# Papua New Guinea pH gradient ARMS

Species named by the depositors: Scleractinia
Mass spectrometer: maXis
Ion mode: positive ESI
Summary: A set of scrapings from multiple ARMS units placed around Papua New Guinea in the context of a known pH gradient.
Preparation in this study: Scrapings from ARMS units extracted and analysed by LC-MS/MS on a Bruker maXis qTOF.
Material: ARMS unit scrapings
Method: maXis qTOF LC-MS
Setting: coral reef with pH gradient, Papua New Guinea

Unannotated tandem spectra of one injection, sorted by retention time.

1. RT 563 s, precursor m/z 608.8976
m/z	158.9587	200.9512	226.9514	240.1365	242.9368	269.9495	271.3344	273.1668	309.3356	324.3264	336.9310	343.8147	515.3290	607.3896
norm. int.	15	100	35	15	16	13	13	12	12	12	13	12	13	12

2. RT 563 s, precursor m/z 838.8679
m/z	217.0965	226.9507	294.9490	307.9650	346.9845	362.9272	397.2449	430.9135	498.9044	498.9706	593.4475	634.8801	702.8834	726.2867
norm. int.	15	59	15	15	15	67	16	100	56	15	16	21	16	20

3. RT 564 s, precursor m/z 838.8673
m/z	226.9484	243.0808	265.9644	294.9428	295.9493	362.9269	370.3260	389.1772	430.9139	431.9155	498.8934	566.8920	769.4816	769.5138
norm. int.	70	16	14	19	14	49	13	13	100	14	23	32	26	15

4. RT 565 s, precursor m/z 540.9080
m/z	132.9865	200.9500	226.9501	230.9213	265.9676	266.9683	271.0583	388.2080	405.1966	507.8461	522.2767	537.6161	538.5569	538.5952
norm. int.	8	100	20	11	9	11	9	9	9	13	9	9	9	23

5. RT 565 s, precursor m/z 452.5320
m/z	149.0896	164.0289	200.9472	221.0726	222.1184	228.2724	229.2730	230.9183	256.3005	292.2370	297.0950	301.1394	413.2485	413.3335
norm. int.	18	38	100	48	51	59	77	33	43	49	46	71	29	54

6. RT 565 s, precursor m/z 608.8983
m/z	200.9501	226.9477	243.2142	249.1849	250.2523	307.9396	310.9259	332.2005	336.9286	350.1381	362.9295	369.9125	442.7699	475.2775
norm. int.	100	18	10	9	11	9	10	11	14	14	16	9	10	12

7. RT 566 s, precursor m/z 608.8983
m/z	112.0753	130.9883	174.9511	200.9489	201.9531	226.9467	268.9441	336.9245	343.3416	386.1796	407.2878	437.4176	460.2260	605.4031
norm. int.	18	14	12	100	20	28	20	39	12	12	17	13	12	16

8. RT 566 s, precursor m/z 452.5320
m/z	158.9647	200.9541	218.9295	219.1004	228.2680	242.2790	280.9874	303.6763	316.2052	339.3117	382.2707	413.2688	436.2155	450.4204
norm. int.	58	38	37	64	100	38	31	27	54	28	47	49	42	36

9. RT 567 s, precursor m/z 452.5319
m/z	123.0450	136.0544	149.0389	158.9560	198.1262	200.9516	226.9589	227.1028	237.1080	291.1634	343.1319	373.1740	393.2995	430.3791
norm. int.	61	57	73	62	49	100	49	48	44	70	51	58	52	47

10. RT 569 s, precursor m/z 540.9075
m/z	129.9850	197.9781	200.9498	226.9487	252.8718	264.2640	268.9402	270.9708	279.1165	296.1637	474.3251	499.3228	508.2830	538.6143
norm. int.	24	18	100	24	15	19	32	17	15	19	16	16	18	15

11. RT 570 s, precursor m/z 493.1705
m/z	153.0603	158.9602	174.9544	175.1176	258.0709	259.0727	260.0693	276.0741	314.8453	333.1711	357.1585	382.0465	429.1959	455.4073
norm. int.	8	8	9	10	100	30	10	14	10	9	9	10	9	9

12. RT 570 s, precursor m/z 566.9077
m/z	95.0496	107.0884	146.1090	158.9620	175.1462	181.1042	185.1293	197.1315	224.1521	226.9492	228.8763	323.2310	443.3263	476.3581
norm. int.	7	7	8	39	10	8	13	8	8	100	7	11	8	17

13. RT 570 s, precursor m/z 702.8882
m/z	158.9639	173.1165	216.9247	218.1184	226.8814	226.9504	258.0744	294.9483	362.9258	363.9250	430.9111	459.9076	472.8961	498.9000
norm. int.	9	5	6	7	6	100	8	11	15	6	13	7	6	6

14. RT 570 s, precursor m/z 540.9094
m/z	129.9872	158.9604	195.1127	200.9503	226.1266	265.9557	278.1965	298.2706	474.3861	508.5256	537.5875	537.6058	538.6069	539.3724
norm. int.	11	16	10	100	9	10	10	8	10	9	9	9	8	10

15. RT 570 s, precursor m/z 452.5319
m/z	137.0571	172.1151	191.1769	226.9504	229.2709	233.0289	242.2803	247.1167	248.1973	369.2636	375.1651	381.2611	387.2965	450.6629
norm. int.	96	85	100	96	93	85	78	85	95	82	76	85	96	85

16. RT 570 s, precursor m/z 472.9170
m/z	135.0098	144.1120	200.9144	200.9491	201.9508	202.9089	226.9545	228.9111	246.9178	248.9116	271.2036	439.7784	471.3206	471.3701
norm. int.	18	22	29	100	36	25	20	41	17	28	25	16	22	31

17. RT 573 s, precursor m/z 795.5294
m/z	158.9638	184.0753	191.1493	216.9236	226.9506	261.1609	327.9135	393.2962	404.9016	487.2156	533.3986	545.2948	664.4128	761.4693
norm. int.	84	39	33	35	100	38	35	36	37	39	39	55	45	33

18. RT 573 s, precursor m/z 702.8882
m/z	158.9613	226.9496	227.9588	291.0960	294.8636	294.9360	337.1643	352.7997	362.9202	498.8989	541.9127	603.3795	637.4621	699.4858
norm. int.	8	100	6	6	7	24	7	7	27	8	8	6	10	6

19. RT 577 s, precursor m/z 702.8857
m/z	158.9638	200.9557	226.9502	227.9554	263.1454	294.9402	362.9255	363.9366	401.2290	425.2664	430.9122	433.2161	634.4296	655.3831
norm. int.	15	7	100	9	6	22	26	7	6	6	17	6	6	6

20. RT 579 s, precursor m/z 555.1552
m/z	113.0207	179.1017	209.1125	210.1161	216.9274	224.1371	225.0891	225.1386	242.1493	267.0952	288.0792	311.3128	320.0575	359.2726
norm. int.	10	7	20	7	5	100	12	9	8	5	10	5	6	5

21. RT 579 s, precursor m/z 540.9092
m/z	100.0771	158.8855	174.9564	185.8914	200.9478	226.9476	269.9750	314.3083	315.2292	344.2975	420.2001	451.3249	485.2787	538.6074
norm. int.	11	17	23	14	100	30	18	14	12	12	15	11	13	18

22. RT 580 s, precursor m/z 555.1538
m/z	58.9038	113.0211	160.0844	178.9594	195.0927	200.9498	209.1115	216.9212	224.1369	242.1492	288.0737	288.0979	289.0797	290.0488
norm. int.	8	21	7	8	11	16	52	7	100	19	12	7	14	12

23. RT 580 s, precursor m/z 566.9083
m/z	123.0780	131.0886	135.1019	143.0837	158.8705	158.9622	173.1369	209.1299	221.1290	226.9500	227.9564	294.9312	493.2291	565.3398
norm. int.	8	9	8	8	8	39	10	11	8	100	14	9	8	10

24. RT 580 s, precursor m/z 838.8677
m/z	158.9626	226.9494	362.9260	393.3347	430.9085	431.9212	498.9008	566.8814	679.3227	680.3373	759.2770	771.5104	771.5253	772.4924
norm. int.	23	100	78	15	77	15	33	29	28	23	19	19	15	18

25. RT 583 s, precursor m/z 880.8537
m/z	158.9627	226.9490	336.9271	419.0635	446.8889	466.5281	467.5488	469.9142	586.8575	606.9235	747.4874	748.5303	809.8383	814.0745
norm. int.	23	100	22	19	19	44	20	24	20	20	28	24	22	21

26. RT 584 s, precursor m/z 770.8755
m/z	158.9626	226.9498	248.2317	251.1248	266.0108	270.2375	294.9360	362.9263	369.2329	430.9147	431.0903	431.9214	498.9202	566.8988
norm. int.	19	100	8	7	9	8	12	31	13	67	8	8	12	8

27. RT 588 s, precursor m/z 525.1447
m/z	114.9816	157.0974	158.9623	195.1127	222.1370	225.0888	225.1311	226.0986	243.1043	258.0670	290.0403	461.1713	522.5927	523.5968
norm. int.	34	14	18	18	12	100	12	37	33	25	24	22	36	14

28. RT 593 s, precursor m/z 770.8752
m/z	158.9619	226.9501	228.9613	257.1621	294.9395	295.9400	362.9260	363.0251	363.9191	389.2213	430.9147	431.9232	472.8965	489.3099
norm. int.	14	86	7	8	15	8	100	7	11	7	34	7	8	7

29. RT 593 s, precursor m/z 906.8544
m/z	226.9485	277.1911	294.9456	362.9241	395.9961	430.9135	431.9138	498.9046	499.9039	566.8823	608.8821	612.7522	702.8556	804.8110
norm. int.	100	14	16	88	15	88	33	69	14	42	15	13	17	13

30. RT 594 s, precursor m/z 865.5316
m/z	226.9475	227.9448	273.1349	297.1723	320.8458	422.3217	442.8556	592.8125	593.8208	795.7631	797.5100	798.5137	799.5155	863.5399
norm. int.	32	15	14	16	19	15	16	22	17	15	100	96	35	19

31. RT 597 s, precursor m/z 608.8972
m/z	200.9511	201.9510	226.9499	264.2764	265.9618	299.0505	336.9252	337.9234	339.0811	362.9293	378.9204	404.9123	496.1862	589.5502
norm. int.	100	19	32	25	39	20	66	25	20	49	26	58	20	20

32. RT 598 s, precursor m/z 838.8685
m/z	226.9494	294.9299	295.9399	362.9233	430.9150	431.9117	498.9036	566.8749	585.4102	630.3392	657.4670	676.8669	702.8594	836.6616
norm. int.	92	13	10	88	100	9	37	12	10	10	10	11	10	15

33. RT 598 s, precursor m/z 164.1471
m/z	44.9767	106.0650	107.0754	110.0555	118.0629	120.0804	122.0951	132.0746	134.0932	135.1023	136.0957	146.0939	148.1108	149.1175
norm. int.	12	13	17	16	13	66	15	12	100	98	15	18	52	42

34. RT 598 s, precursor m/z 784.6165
m/z	158.9656	226.9501	227.1353	270.9763	310.9204	362.9095	379.1056	393.3380	430.9041	443.9263	622.5486	656.3091	782.3945	782.5615
norm. int.	34	100	34	35	35	48	32	31	66	55	36	35	33	32

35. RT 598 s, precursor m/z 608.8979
m/z	129.9878	142.9358	158.9618	200.9494	200.9793	226.2154	226.9472	243.9347	265.9548	270.9705	293.1017	336.9291	374.8897	606.4510
norm. int.	9	9	13	100	9	8	20	9	15	14	10	21	9	12

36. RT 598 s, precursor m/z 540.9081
m/z	129.9859	191.1045	200.9506	226.9503	243.9503	267.0657	283.2503	297.2904	430.9191	442.1962	534.3804	537.5582	538.5851	539.2914
norm. int.	10	16	100	19	10	16	12	11	13	11	14	13	17	12

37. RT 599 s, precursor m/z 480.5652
m/z	133.0278	189.1616	226.9523	230.9272	312.0849	344.2195	350.9614	369.2542	395.3457	416.3126	441.2759	443.8173	477.5535	478.5352
norm. int.	43	57	55	50	100	41	35	59	35	46	70	48	46	36

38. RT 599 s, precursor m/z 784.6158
m/z	136.1024	150.1261	158.9585	200.9493	217.1859	309.3300	319.1765	336.9283	362.9240	378.9126	584.4215	678.4915	706.3475	781.4847
norm. int.	36	38	44	41	42	39	48	70	58	100	39	44	53	37

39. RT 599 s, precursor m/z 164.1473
m/z	106.0769	119.0723	120.0793	122.0947	133.9886	134.0965	135.1015	137.1142	138.0901	146.1055	148.1089	149.1036	149.1199	150.1187
norm. int.	8	7	27	8	8	44	100	6	7	7	14	8	14	6

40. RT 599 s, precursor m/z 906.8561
m/z	158.9525	200.9546	226.9489	362.9275	363.9305	430.9128	498.9024	499.8994	566.8874	625.2508	634.8788	773.5136	774.5554	835.5712
norm. int.	13	14	57	47	30	100	67	14	40	14	22	24	14	17

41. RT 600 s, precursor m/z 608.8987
m/z	129.9817	158.9600	164.9199	197.9710	200.9482	226.9482	241.0548	245.0729	268.8533	270.9773	336.9252	410.2948	469.3459	605.4240
norm. int.	12	20	12	17	100	21	12	13	13	15	19	14	14	13

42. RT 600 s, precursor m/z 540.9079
m/z	140.9580	158.9668	197.9822	200.9496	201.1621	226.9412	243.9464	257.2690	265.9536	283.2728	322.8778	339.1600	537.5879	538.5725
norm. int.	15	14	17	100	15	22	15	15	18	29	16	16	15	14

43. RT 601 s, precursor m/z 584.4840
m/z	106.9488	115.0498	148.1205	158.9602	197.1227	200.9484	226.9517	242.9424	243.9334	327.0131	336.9340	340.3253	519.2571	519.4385
norm. int.	55	46	50	100	47	48	74	48	84	40	51	50	40	42

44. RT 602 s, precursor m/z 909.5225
m/z	158.9621	226.9487	294.9360	362.9215	364.9316	430.9101	498.9018	525.4662	566.8826	634.8781	703.8626	773.5107	774.5193	775.5201
norm. int.	14	40	14	26	14	44	42	11	20	12	12	100	72	23

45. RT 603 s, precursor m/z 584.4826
m/z	109.0674	117.0889	121.0978	140.1176	158.9618	159.1177	175.9512	200.9470	226.9441	227.9594	243.9411	244.1259	252.8755	281.1873
norm. int.	47	57	44	47	59	41	45	51	100	50	45	42	43	44

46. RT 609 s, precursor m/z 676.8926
m/z	184.8899	200.9514	226.9507	265.9601	268.9378	336.9294	365.2826	401.9367	404.9120	430.9180	431.9225	607.3574	674.6252	674.6384
norm. int.	19	100	18	23	21	43	24	27	47	27	18	18	23	18

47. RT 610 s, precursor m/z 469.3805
m/z	113.0573	128.9736	129.9865	132.9799	158.9609	200.9455	214.2581	226.9498	267.0611	330.1836	357.3704	366.3999	466.5348	467.5376
norm. int.	13	14	31	14	13	23	14	15	13	13	14	14	80	100

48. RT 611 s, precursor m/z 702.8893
m/z	153.0525	158.9601	226.9503	226.9978	227.9540	250.1821	263.1679	281.1713	289.1472	294.9372	362.8655	362.9307	430.9102	431.9274
norm. int.	4	8	100	4	12	4	4	4	4	12	4	32	10	4

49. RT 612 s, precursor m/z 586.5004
m/z	120.0874	135.0013	150.1234	200.9545	226.9510	243.9394	252.8720	261.2242	265.9579	336.9244	542.5014	584.4573	584.4775	584.4904
norm. int.	29	32	33	36	100	33	30	34	28	39	31	31	28	30

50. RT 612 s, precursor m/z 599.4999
m/z	159.9641	216.9267	226.9481	243.9421	264.1898	314.8877	336.9257	362.9221	371.2933	388.8804	420.3035	430.9252	533.4999	559.5601
norm. int.	44	45	100	40	45	40	37	40	38	48	33	34	34	40

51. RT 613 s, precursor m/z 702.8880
m/z	95.0843	164.0752	178.0927	226.9497	227.0871	255.9285	294.9382	362.9217	427.2376	429.3290	430.9198	498.9118	563.4237	670.4688
norm. int.	4	5	5	100	5	4	13	25	5	5	9	6	5	4

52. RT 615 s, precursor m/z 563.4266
m/z	142.9360	158.9616	186.1247	226.9491	239.1028	240.0989	267.0954	268.1022	285.1079	286.1113	287.1133	461.2767	561.3943	561.4135
norm. int.	5	17	4	51	20	5	26	6	100	16	5	4	4	5

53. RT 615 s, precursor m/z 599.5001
m/z	153.1310	158.9629	159.9584	200.9552	221.1110	226.9503	256.9540	317.0939	375.0671	419.3068	463.3142	553.3817	558.5596	597.5795
norm. int.	11	12	12	16	13	100	11	11	11	15	13	11	18	17

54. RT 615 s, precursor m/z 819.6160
m/z	158.9598	189.0440	226.9486	233.1100	242.9194	265.9579	322.1964	336.9355	367.2035	388.2158	411.8861	554.3746	599.4727	616.3029
norm. int.	56	39	100	38	40	63	46	42	46	39	43	40	38	39

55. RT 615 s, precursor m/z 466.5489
m/z	107.9652	129.0729	129.9925	158.9621	181.1195	188.0766	197.9718	215.2552	226.9498	242.2780	252.0867	260.1317	305.0650	423.1299
norm. int.	58	47	57	100	51	51	67	46	55	50	48	45	50	55

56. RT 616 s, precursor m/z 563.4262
m/z	127.0371	150.1300	158.9617	226.9507	227.9551	240.1066	267.1538	285.1082	309.1928	348.1451	420.2939	447.3846	501.3774	560.5288
norm. int.	15	12	62	100	12	12	11	60	12	12	11	17	12	17

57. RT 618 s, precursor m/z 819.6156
m/z	173.1237	187.1388	200.9446	243.9504	385.7689	389.8528	427.2100	478.0105	501.8316	666.3920	715.3949	736.2894	809.8813	815.4885
norm. int.	76	79	70	79	70	70	100	79	72	70	73	79	82	76

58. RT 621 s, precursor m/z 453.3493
m/z	95.0881	129.9813	135.9244	152.1011	187.0350	188.0366	190.0773	286.3071	319.3026	385.1950	397.2442	411.3189	451.3253	453.3547
norm. int.	12	10	12	10	100	14	10	10	11	10	12	10	11	14

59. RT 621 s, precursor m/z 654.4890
m/z	158.9598	209.0839	226.9482	244.9402	336.9305	353.1503	422.3163	458.3157	486.3933	586.4781	587.4850	589.5018	609.4750	652.5837
norm. int.	26	21	86	22	25	22	21	22	21	100	84	25	41	21

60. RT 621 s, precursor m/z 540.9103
m/z	94.0875	129.9873	132.9867	157.1070	158.9670	195.1317	197.9805	200.9491	226.9487	312.1909	316.8676	366.3884	499.2721	539.3739
norm. int.	22	36	19	20	25	22	20	100	24	22	18	18	34	22

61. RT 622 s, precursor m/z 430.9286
m/z	90.9782	146.9471	158.9626	165.0899	173.1345	179.1086	189.1292	191.1082	219.1410	226.9508	231.0367	233.1550	247.1661	428.3365
norm. int.	18	13	100	50	13	12	11	12	12	18	14	11	14	12

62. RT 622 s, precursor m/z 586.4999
m/z	103.0677	158.9583	159.9663	171.1162	226.9481	243.9357	265.9649	283.1930	325.2156	345.1811	406.3159	413.2291	552.3767	583.4380
norm. int.	63	57	75	57	66	79	66	100	59	62	63	61	63	99

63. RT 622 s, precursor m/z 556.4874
m/z	102.0941	107.0966	135.0442	148.0275	149.0195	200.9479	216.9161	219.0860	226.9488	230.9278	271.2752	340.3595	509.9617	554.4004
norm. int.	27	28	27	28	30	26	62	25	100	27	28	32	25	26

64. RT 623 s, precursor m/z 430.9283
m/z	90.9810	118.9078	139.0699	150.1266	158.9622	165.0906	166.0898	167.0941	171.0872	177.1242	190.9836	226.9495	233.0278	368.3487
norm. int.	12	14	11	12	100	17	12	16	14	12	11	61	17	10

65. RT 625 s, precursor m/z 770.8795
m/z	158.9633	226.9503	289.2337	294.9373	294.9821	328.2655	362.9239	363.9265	364.9258	430.9124	431.9130	494.5731	498.9008	566.8865
norm. int.	12	100	8	18	9	7	65	29	7	56	9	12	9	7

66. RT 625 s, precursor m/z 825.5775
m/z	158.9607	216.9140	226.9457	249.1503	284.2494	352.8982	430.9088	500.4282	550.9171	568.5785	576.5217	625.9450	673.9448	822.5923
norm. int.	47	41	84	45	61	100	47	46	44	54	44	43	46	46

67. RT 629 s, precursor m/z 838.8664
m/z	226.9486	227.9523	294.9379	362.9227	430.9123	432.9343	449.4148	498.8995	517.2394	566.8768	569.3703	634.9036	635.8768	704.6151
norm. int.	54	9	30	93	100	9	8	41	7	7	8	10	8	16

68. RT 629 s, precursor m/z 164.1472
m/z	94.0621	105.0731	106.0627	107.0716	108.0721	120.0780	121.0788	132.9404	134.0936	135.1020	135.1617	136.1059	147.0841	149.1211
norm. int.	11	14	12	13	12	20	14	11	100	84	11	13	10	20

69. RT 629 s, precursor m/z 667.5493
m/z	120.9847	137.0562	158.9630	200.9481	226.9495	294.9456	294.9817	305.1619	362.9352	430.9135	531.2696	555.3535	599.4717	600.4785
norm. int.	17	15	15	25	100	26	15	15	20	40	16	16	15	21

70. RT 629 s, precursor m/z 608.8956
m/z	133.0965	200.9485	226.9506	265.9556	269.9547	295.0774	338.9335	346.1529	492.3927	501.3583	528.3058	539.2344	563.4449	605.4836
norm. int.	14	100	46	15	13	12	13	13	11	12	12	14	11	17

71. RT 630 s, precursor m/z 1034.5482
m/z	173.0759	226.9482	265.9522	320.8570	362.9258	376.9259	393.2935	406.9115	517.2571	518.2599	519.2774	556.8500	634.8622	662.3473
norm. int.	4	6	4	4	9	4	5	4	100	41	15	4	4	4

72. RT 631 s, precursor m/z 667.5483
m/z	158.9638	226.9462	227.9451	242.9217	243.9526	336.9230	362.9222	363.2788	405.1830	430.9155	600.4926	652.6005	664.6132	665.5450
norm. int.	17	100	15	14	14	18	22	17	14	16	18	16	15	21

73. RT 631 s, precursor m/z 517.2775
m/z	106.9502	158.9572	197.9773	200.9499	266.9682	279.1853	312.7814	471.2229	487.2468	488.2134	489.2406	502.2304	515.2421	515.4086
norm. int.	30	57	38	33	33	37	40	31	100	76	56	44	52	30

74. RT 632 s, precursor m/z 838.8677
m/z	158.9615	226.9471	294.9373	362.9235	403.9315	430.9131	431.9178	498.9029	499.8984	566.8881	567.8952	595.3669	703.8796	705.6173
norm. int.	16	38	23	43	7	100	11	27	8	53	10	8	8	9

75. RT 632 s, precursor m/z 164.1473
m/z	106.0614	107.0708	117.0595	120.0795	121.0878	134.0943	135.1020	136.1057	146.0939	148.1040	149.1178	150.1217	151.1598	162.1050
norm. int.	25	14	11	38	11	100	91	19	12	28	39	27	8	12

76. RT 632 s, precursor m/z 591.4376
m/z	113.0592	158.9618	226.9479	266.2338	292.2981	309.1805	310.2944	337.1227	433.3021	500.3524	500.3880	588.5540	589.4221	589.5561
norm. int.	33	37	51	41	33	34	36	34	34	34	41	100	38	53

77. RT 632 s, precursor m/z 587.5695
m/z	123.1176	158.9639	175.1089	226.9487	237.1749	249.1628	281.2275	354.1902	396.9302	469.2052	475.2947	485.3355	548.3974	583.3079
norm. int.	53	90	52	100	70	50	79	49	58	50	50	55	64	59

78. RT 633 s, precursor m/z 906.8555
m/z	158.9562	226.9489	294.9362	362.9255	365.0395	430.9126	431.9127	494.5577	495.5620	498.8976	566.8821	634.8742	702.8617	775.5007
norm. int.	20	63	36	90	13	100	14	16	30	83	44	27	24	20

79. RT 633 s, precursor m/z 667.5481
m/z	158.9661	226.9476	271.0870	294.9293	360.0186	383.2609	409.2436	430.9228	435.0053	443.2419	462.3617	557.8789	600.5002	665.5553
norm. int.	27	100	20	22	20	28	18	32	18	21	18	19	27	31

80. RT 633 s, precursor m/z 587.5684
m/z	123.1150	158.9639	160.9562	200.9512	243.9372	288.1677	296.2816	307.0943	336.9294	472.8884	499.3455	501.4647	502.8740	584.3835
norm. int.	55	100	51	53	49	53	85	54	91	55	70	50	55	60

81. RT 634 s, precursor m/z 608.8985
m/z	200.9493	226.9485	265.9605	267.9634	268.9248	302.2481	311.1706	336.9241	381.2195	404.9135	472.8986	475.4453	605.4354	606.5279
norm. int.	82	35	42	19	21	19	21	100	19	25	21	25	20	20

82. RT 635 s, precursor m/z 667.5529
m/z	109.1133	158.9615	211.0930	226.9487	310.9381	314.8811	362.9163	383.2457	430.9138	600.4740	600.5175	605.8697	625.4587	665.5507
norm. int.	32	37	28	100	28	29	34	25	38	50	26	27	25	75

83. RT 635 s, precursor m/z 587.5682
m/z	95.0874	131.0855	136.0000	166.1350	200.9529	225.8970	226.9482	246.9735	331.2525	336.9200	475.2271	545.5460	554.5002	584.8776
norm. int.	66	59	55	66	61	50	58	61	63	100	84	54	85	51

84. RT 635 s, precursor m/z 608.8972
m/z	129.9820	150.1233	158.9641	200.9486	211.2463	226.9487	229.1090	265.9584	269.9243	336.9388	362.9214	402.9579	404.9077	592.6088
norm. int.	26	12	14	100	13	21	14	17	14	21	14	12	14	16

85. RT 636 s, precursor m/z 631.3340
m/z	158.9601	194.1234	196.1350	225.0880	226.9472	240.1111	256.9332	284.1022	285.1033	286.1028	325.2056	367.1775	396.2237	519.1776
norm. int.	29	51	14	58	100	18	12	16	13	14	13	15	47	15

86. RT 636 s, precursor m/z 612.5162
m/z	150.1266	174.1243	200.9512	230.9198	336.9270	406.1920	437.3267	475.4045	479.1045	499.2531	542.4586	547.3505	594.4506	595.4069
norm. int.	66	52	53	52	60	63	54	64	55	100	57	70	54	55

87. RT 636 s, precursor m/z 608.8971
m/z	142.9422	200.9475	206.1115	226.9440	250.9614	253.1384	265.9574	268.9635	336.1967	336.9279	368.2201	540.3932	607.2905	607.3950
norm. int.	10	100	11	24	11	11	18	11	12	22	10	10	10	11

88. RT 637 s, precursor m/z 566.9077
m/z	90.9797	97.0632	109.1005	158.9617	201.1612	220.1751	226.9475	227.9464	235.1668	262.2525	269.1035	362.9222	430.8985	437.3241
norm. int.	9	4	5	50	5	5	100	5	4	4	4	6	5	6

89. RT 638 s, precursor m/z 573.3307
m/z	158.9644	179.0296	223.1322	365.2697	388.1696	423.2453	437.3284	438.3345	439.3530	461.1812	528.4169	543.5226	570.4792	571.4855
norm. int.	18	18	21	18	19	19	100	55	22	28	18	25	62	33

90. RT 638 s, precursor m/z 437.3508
m/z	95.0818	118.0020	168.9043	172.0423	179.1023	184.8901	215.1261	217.0393	250.0990	254.1534	262.1151	311.1494	349.1581	403.2345
norm. int.	34	36	29	100	37	31	29	34	29	34	29	37	30	39

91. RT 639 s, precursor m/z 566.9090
m/z	133.0992	147.1156	149.0988	158.9623	176.9726	177.1607	226.9472	287.1208	294.9319	333.1577	437.3312	454.2339	501.0634	565.3633
norm. int.	5	5	5	57	6	10	100	5	9	5	7	6	6	5
